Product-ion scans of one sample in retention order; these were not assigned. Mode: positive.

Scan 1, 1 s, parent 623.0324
125.992 6
269.937 5
289.947 8
290.931 6
331.954 11
333.953 5
351.960 9
353.957 6
373.963 5
393.974 24
413.977 17
415.972 13
455.989 21
457.982 8
475.993 23
477.989 42
478.986 5
540.007 100
541.013 13
558.019 35
559.023 6
623.033 96

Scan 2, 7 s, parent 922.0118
301.050 5
301.137 100
302.068 5
302.137 14
319.157 4
644.029 4
922.019 65

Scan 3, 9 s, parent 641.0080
514.065 12
602.012 100
617.973 13

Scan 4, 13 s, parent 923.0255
300.999 7
301.141 100
302.145 18
565.296 7
644.017 8
923.018 38

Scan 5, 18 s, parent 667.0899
100.039 5
156.956 9
172.915 5
212.924 4
274.989 5
284.960 5
287.998 5
290.925 6
298.883 4
359.029 4
393.965 7
415.928 6
416.954 6
477.984 6
558.009 9
559.006 4
595.872 5
621.850 5
621.952 17
622.024 100
623.023 14
624.012 8

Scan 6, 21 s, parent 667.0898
164.911 5
327.072 5
328.094 6
413.966 6
539.995 20
558.006 8
621.854 6
621.926 7
622.028 100
623.039 25

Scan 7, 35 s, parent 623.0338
125.994 5
269.938 5
289.945 7
290.924 5
291.935 5
329.963 5
331.953 12
351.962 8
353.956 6
393.972 25
395.965 6
413.975 16
415.971 13
455.985 22
457.985 7
475.996 24
477.987 37
478.990 6
540.007 100
541.006 11
558.015 30
623.033 85

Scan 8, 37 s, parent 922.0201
191.043 5
301.141 45
302.141 5
644.023 5
789.982 5
922.007 100

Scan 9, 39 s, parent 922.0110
301.077 7
301.140 60
302.150 14
304.031 5
643.978 5
844.898 5
922.007 100

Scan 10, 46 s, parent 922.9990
301.138 100
319.112 12
643.914 13
659.973 12

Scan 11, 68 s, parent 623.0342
287.949 6
289.942 6
290.928 7
291.944 5
329.958 5
331.952 13
333.951 5
351.958 11
353.956 7
373.961 5
393.971 23
395.970 5
413.976 15
415.971 13
455.984 20
457.982 6
475.992 28
477.989 43
540.007 100
541.006 12
558.018 35
623.031 97

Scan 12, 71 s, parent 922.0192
301.141 33
302.140 9
558.025 5
643.784 5
677.993 7
922.010 100

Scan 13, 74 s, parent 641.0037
422.033 20
518.019 19
538.013 18
562.051 19
601.982 62
602.021 100
633.057 19
641.001 36

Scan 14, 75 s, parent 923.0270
245.049 9
301.140 100
302.165 12
303.144 9
790.021 13
790.984 9
923.026 25

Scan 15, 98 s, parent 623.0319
125.994 4
269.937 5
289.943 8
291.939 4
329.956 4
331.954 12
333.948 4
351.960 7
353.958 4
373.962 5
393.970 21
413.976 15
415.973 14
455.985 17
457.982 8
475.994 23
477.991 38
478.982 4
540.006 100
541.010 13
558.018 34
623.031 100

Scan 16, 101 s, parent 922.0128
158.966 5
245.095 6
301.135 37
302.147 5
791.025 6
922.021 100

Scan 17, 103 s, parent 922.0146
301.057 4
301.091 4
301.142 54
302.147 8
622.025 5
644.003 7
922.017 100

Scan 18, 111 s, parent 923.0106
301.018 12
301.049 12
301.142 100
302.142 22
412.890 12
643.999 25
677.982 11
695.948 11
923.023 46

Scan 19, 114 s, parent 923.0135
301.133 100
302.108 22
302.147 22
320.155 16
464.922 14
643.979 22
923.009 88

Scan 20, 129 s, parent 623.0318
125.992 7
287.948 5
289.946 7
290.925 5
331.955 14
351.959 10
353.956 5
373.966 6
393.970 26
395.964 6
413.977 16
415.969 14
455.988 21
457.987 6
475.995 23
477.989 39
478.978 8
540.007 100
541.007 15
558.016 39
559.017 5
623.032 88

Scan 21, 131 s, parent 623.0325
125.992 5
269.938 5
289.942 10
290.928 5
331.951 11
351.958 10
353.944 4
373.966 4
393.971 24
395.969 5
413.978 16
415.972 17
455.987 18
457.984 6
475.993 25
477.986 39
478.985 6
540.005 100
541.013 13
558.016 37
559.026 4
623.030 94

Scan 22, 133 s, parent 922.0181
301.058 5
301.140 69
302.140 26
622.019 6
644.004 5
922.020 100

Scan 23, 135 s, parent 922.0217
301.140 54
302.139 8
482.941 6
644.017 10
677.942 5
863.036 6
922.014 100

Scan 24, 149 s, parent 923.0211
301.007 14
301.072 100
301.135 68
302.084 30
302.111 28
302.138 18
644.030 14
677.949 19
923.027 67

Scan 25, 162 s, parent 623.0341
287.942 4
289.946 9
291.938 4
329.957 5
331.954 10
333.945 5
351.960 8
353.956 6
391.975 4
393.970 22
395.967 5
413.973 14
415.971 16
455.988 20
457.985 7
475.992 23
477.988 42
478.997 5
540.005 99
541.007 13
558.017 35
623.031 100

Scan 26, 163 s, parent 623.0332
125.993 6
287.943 4
289.941 7
290.932 4
331.953 12
333.944 6
351.961 7
353.961 4
373.963 5
393.971 24
395.965 4
413.977 14
415.972 12
455.987 22
457.984 7
475.993 23
477.991 38
478.994 6
540.007 100
541.011 12
558.017 30
623.031 91

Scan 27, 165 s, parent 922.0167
222.142 4
269.077 4
301.022 7
301.072 14
301.142 24
302.087 6
302.121 6
922.019 100

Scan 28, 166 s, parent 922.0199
301.068 21
301.138 51
302.074 6
302.156 9
467.000 6
552.127 5
670.999 5
922.020 100

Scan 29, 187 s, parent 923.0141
301.138 100
302.151 24
407.129 13
603.275 13
923.028 67

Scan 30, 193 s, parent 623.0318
125.993 4
287.950 4
289.942 8
290.926 6
331.952 13
351.959 11
353.951 4
373.964 6
393.971 23
395.970 4
413.974 14
415.969 12
455.989 20
457.986 8
475.994 21
477.990 38
478.976 4
539.896 5
540.004 95
541.004 11
558.014 35
623.031 100

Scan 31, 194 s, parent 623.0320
125.993 4
287.951 7
289.940 7
291.937 4
331.955 13
351.954 9
353.959 5
373.966 4
391.967 4
393.970 23
395.954 4
413.976 15
415.970 12
455.987 26
457.982 7
475.994 29
477.991 38
478.985 5
540.007 99
541.014 11
558.017 36
623.033 100

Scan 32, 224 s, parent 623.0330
269.942 5
287.951 5
289.941 8
291.937 5
292.926 5
331.954 13
351.962 9
353.957 5
373.965 5
393.970 22
395.963 5
413.979 17
415.973 13
455.989 19
457.982 5
475.993 26
477.989 41
540.005 100
541.008 9
558.018 33
559.023 5
623.032 100

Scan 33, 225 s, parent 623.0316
287.948 5
289.946 9
290.928 6
329.955 4
331.950 13
333.950 5
349.959 4
351.958 9
353.959 8
373.968 5
393.967 22
413.976 15
415.971 16
455.988 19
457.979 7
475.990 25
477.990 45
478.985 7
540.006 100
541.008 13
558.015 31
623.032 97

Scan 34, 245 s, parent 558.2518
156.114 5
164.910 7
174.106 5
227.024 5
236.970 5
260.024 5
277.116 5
443.125 5
524.248 5
556.228 6
558.251 100

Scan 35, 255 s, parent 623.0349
204.974 4
287.951 4
289.942 7
331.951 12
351.959 10
353.953 6
391.972 4
393.970 23
395.956 4
413.970 14
415.973 12
455.986 18
457.983 6
475.994 21
477.990 41
478.985 6
539.868 5
540.006 95
541.008 11
558.018 36
559.026 5
623.032 100

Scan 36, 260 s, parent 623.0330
269.940 5
287.946 4
289.944 7
290.928 4
291.940 4
331.954 13
333.949 5
351.959 9
353.957 5
393.970 20
395.966 5
413.975 14
415.973 15
455.988 22
457.984 7
475.992 21
477.988 39
540.006 100
541.009 14
558.018 36
559.022 4
623.031 100

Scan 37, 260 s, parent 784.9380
148.004 6
337.246 16
338.256 6
462.267 64
463.268 22
464.267 7
480.276 38
481.277 13
482.279 3
498.286 22
499.292 6
502.262 10
516.298 32
517.300 9
518.296 4
520.271 25
521.270 10
522.273 4
538.279 100
539.285 31
540.289 10
541.289 4

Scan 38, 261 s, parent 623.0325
287.949 5
289.945 8
290.923 5
291.938 5
329.957 5
331.953 13
333.951 5
351.961 11
353.956 6
373.960 6
393.971 23
413.976 18
415.973 15
455.989 21
457.984 7
475.997 22
477.989 42
540.006 100
541.009 14
558.016 34
559.020 5
623.032 96

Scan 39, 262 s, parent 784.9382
148.008 9
337.249 24
338.260 5
462.265 87
463.275 23
464.258 7
480.276 49
481.275 16
482.273 10
498.292 26
499.286 9
502.250 8
516.299 38
517.297 15
518.301 4
520.268 44
521.280 11
538.172 5
538.280 100
539.283 35
540.243 5
540.283 13

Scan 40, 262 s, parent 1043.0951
462.269 33
463.247 5
463.280 6
480.279 30
481.282 9
482.283 4
498.283 30
499.284 8
500.282 4
516.189 5
516.298 100
517.303 32
518.289 9
520.227 6
520.268 14
538.135 4
538.276 93
539.288 24
540.296 9
1031.607 15
1032.601 11
1033.585 5

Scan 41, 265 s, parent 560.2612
188.982 1
221.130 1
237.109 1
242.010 1
261.122 1
295.257 1
325.124 1
336.022 1
337.252 2
344.214 1
506.235 2
508.222 1
516.188 2
524.230 3
536.231 1
554.241 2
558.245 1
560.264 100

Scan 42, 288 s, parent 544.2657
111.045 1
148.012 1
227.157 1
244.027 1
244.168 1
244.268 1
463.263 1
508.233 1
518.201 1
526.258 2
538.233 1
541.261 1
542.231 2
542.269 1
544.268 100

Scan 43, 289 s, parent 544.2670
123.122 1
130.162 1
140.062 1
189.149 1
208.128 1
242.010 1
299.893 1
319.227 1
321.262 1
339.254 2
508.233 2
518.193 1
524.249 1
528.252 1
544.268 100

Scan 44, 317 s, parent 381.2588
130.080 5
140.074 6
168.160 5
183.122 5
257.060 5
291.280 9
335.319 6
347.298 6
358.966 5
365.301 7
381.260 100

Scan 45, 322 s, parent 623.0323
287.945 6
289.943 7
291.939 9
331.954 16
333.952 6
351.960 11
353.958 6
391.977 7
393.969 27
413.978 15
415.971 12
455.988 22
457.985 6
475.990 24
477.990 45
478.990 6
539.907 10
540.007 100
541.006 10
558.015 34
602.024 5
623.030 94

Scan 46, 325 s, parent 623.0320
287.949 7
289.945 7
290.926 7
311.948 7
331.950 11
333.945 5
351.963 9
373.965 5
393.973 25
413.974 15
415.970 17
455.988 20
457.983 8
475.935 6
475.991 26
477.986 46
478.983 5
540.005 96
541.006 12
558.015 31
559.017 5
623.031 100

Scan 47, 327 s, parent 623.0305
125.994 5
248.981 5
269.937 5
289.943 6
329.955 7
331.956 13
333.950 7
351.962 8
373.962 4
393.968 27
395.965 5
413.975 19
415.971 16
455.989 19
457.985 10
475.996 21
477.989 41
478.975 5
540.004 100
541.006 9
558.013 28
623.031 82

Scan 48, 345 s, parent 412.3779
100.073 32
102.096 53
117.067 24
182.054 30
191.047 26
202.116 33
241.197 24
255.229 88
275.195 24
283.262 41
299.040 24
303.171 28
312.282 100
329.196 34
331.215 24
333.349 30
340.319 27

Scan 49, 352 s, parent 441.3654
134.020 5
134.998 5
141.078 4
185.088 4
294.299 5
411.271 5
441.363 100

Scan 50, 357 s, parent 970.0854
292.902 4
317.198 4
330.290 4
348.949 4
349.054 100
350.025 4
350.062 16
356.196 4
367.066 8
391.090 5
395.272 8
421.051 4
643.959 8
644.021 30
645.002 6
645.037 5

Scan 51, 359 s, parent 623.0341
125.994 5
245.938 5
289.938 11
290.927 5
291.944 6
331.953 11
349.965 7
351.959 14
352.937 6
353.958 7
393.969 22
395.963 6
413.975 17
415.969 20
455.988 18
475.990 27
477.993 50
478.963 5
540.006 100
541.005 13
558.018 39
623.033 92

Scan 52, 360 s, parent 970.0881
104.115 3
141.100 3
347.120 6
349.058 100
349.198 4
350.004 3
350.070 17
351.072 3
390.105 3
396.270 4
643.924 4
644.008 38

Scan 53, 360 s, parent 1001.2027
135.007 2
349.060 100
350.061 26
351.028 2
351.073 2
367.066 11
381.288 3
390.085 3
596.872 2
777.911 2
817.708 2

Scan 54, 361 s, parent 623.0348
245.937 5
287.945 6
289.943 10
291.940 6
292.922 6
329.959 8
331.958 19
351.966 12
353.956 6
373.963 7
393.968 28
413.974 23
415.973 20
455.985 18
457.986 6
475.990 23
477.989 50
478.983 5
540.007 92
541.014 13
558.014 35
623.031 100

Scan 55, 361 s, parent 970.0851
204.088 4
236.962 4
347.158 4
349.061 100
350.057 25
366.974 4
367.044 5
367.074 5
391.047 4
444.946 5
643.919 9
644.014 49
644.913 5
645.016 6
835.478 4

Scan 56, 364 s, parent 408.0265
123.112 3
135.005 4
184.076 6
187.028 3
213.049 4
225.013 6
225.050 32
226.050 6
227.041 4
241.043 100
242.053 26
243.046 5
244.045 4
257.019 4
284.695 3
296.194 3
298.208 3
349.056 7
365.264 3
365.312 6
366.348 3
406.364 3

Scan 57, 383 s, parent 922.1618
295.263 2
301.041 4
301.138 100
302.060 4
302.112 4
302.144 18
303.143 5
342.173 4
384.784 2
644.014 7
645.982 2

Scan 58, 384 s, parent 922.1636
159.101 2
226.946 3
301.138 100
301.864 2
302.105 2
302.142 10
380.934 2
433.315 2
546.351 2
599.490 3
643.953 5
643.985 5
644.023 5
790.011 3

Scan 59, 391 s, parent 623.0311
245.937 6
269.938 6
274.932 6
289.942 7
331.952 11
333.949 6
351.959 15
353.949 5
373.965 7
391.976 5
393.968 29
413.979 16
415.971 12
455.985 19
457.986 8
475.990 22
477.992 42
478.992 6
540.008 100
541.012 10
558.015 35
623.032 84

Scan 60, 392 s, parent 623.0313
269.932 5
274.930 6
287.946 5
289.944 7
291.934 5
331.954 16
351.959 11
353.953 7
373.967 5
393.969 22
413.973 14
415.970 12
455.988 18
457.973 7
475.993 24
477.988 38
478.980 6
540.007 100
540.961 7
541.001 8
558.013 33
623.032 78

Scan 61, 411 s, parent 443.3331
116.032 5
191.140 4
238.966 4
252.265 7
254.278 5
277.218 5
379.283 5
397.283 4
425.326 4
441.284 6
441.386 35
443.334 100

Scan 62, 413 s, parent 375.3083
95.071 5
95.089 19
96.091 5
101.063 15
109.076 4
109.103 31
119.051 6
119.072 12
123.120 14
137.078 11
137.137 5
151.144 6
167.998 5
221.227 7
239.234 21
257.251 7
275.266 4
319.107 4
357.296 100
358.252 7
358.300 23
359.317 3

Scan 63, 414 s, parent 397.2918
126.124 21
135.004 18
174.995 19
184.077 49
194.937 19
250.129 18
289.158 18
303.180 36
304.189 26
311.300 19
322.349 22
340.356 36
341.349 18
351.282 100
352.303 24
364.359 19
395.284 20

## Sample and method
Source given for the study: animalia
Acquired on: maXis
Preparation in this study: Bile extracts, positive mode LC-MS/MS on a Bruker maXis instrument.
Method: positive mode LC-MS/MS, maXis
Material: bile
Study: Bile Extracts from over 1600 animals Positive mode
